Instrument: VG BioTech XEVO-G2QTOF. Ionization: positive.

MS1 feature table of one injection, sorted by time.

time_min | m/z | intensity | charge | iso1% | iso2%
0.76 | 582.890 | 9.3e2 | - | - | -
0.76 | 355.935 | 5.3e2 | - | - | -
0.76 | 415.873 | 4.3e2 | - | - | -
0.76 | 725.866 | 4.1e2 | - | - | -
0.76 | 83.039 | 3.9e2 | - | - | -
0.76 | 423.952 | 3.9e2 | - | - | -
0.76 | 219.985 | 1.1e3 | - | - | -
0.76 | 157.016 | 7.7e2 | - | - | -
0.76 | 107.004 | 5.8e2 | - | - | -
0.76 | 387.929 | 4.1e2 | - | - | -
0.76 | 82.538 | 1.1e3 | - | - | -
0.76 | 265.016 | 1.1e3 | - | - | -
0.76 | 271.951 | 7.5e2 | - | - | -
0.76 | 106.004 | 6.2e2 | - | - | -
0.76 | 610.877 | 6.1e2 | - | - | -
0.76 | 500.906 | 4.5e2 | - | - | -
0.76 | 288.955 | 8.0e2 | - | - | -
0.76 | 240.954 | 7.0e2 | - | - | -
0.76 | 298.947 | 5.4e2 | - | - | -
0.77 | 314.952 | 9.3e2 | - | - | -
0.77 | 354.936 | 8.3e2 | - | - | -
0.77 | 68.984 | 7.2e2 | - | - | -
0.77 | 643.867 | 5.9e2 | - | - | -
0.77 | 316.954 | 4.9e2 | - | - | -
0.77 | 868.830 | 4.6e2 | - | - | -
0.77 | 468.917 | 4.5e2 | - | - | -
0.77 | 140.962 | 3.9e2 | - | - | -
0.77 | 100.027 | 4.8e2 | - | - | -
0.77 | 614.886 | 4.3e2 | - | - | -
0.78 | 612.895 | 6.2e2 | - | - | -
0.78 | 386.921 | 5.9e2 | - | - | -
0.78 | 130.086 | 3.9e2 | - | - | -
0.78 | 305.964 | 4.8e2 | - | - | -
0.78 | 287.962 | 4.2e2 | - | - | -
0.78 | 146.166 | 7.1e2 | - | - | -
0.78 | 436.862 | 4.0e2 | - | - | -
0.79 | 434.846 | 9.1e2 | 1 | 28 | 75
0.79 | 604.761 | 5.6e2 | - | - | -
0.79 | 602.764 | 7.3e2 | - | - | -
0.79 | 604.778 | 5.1e2 | - | - | -
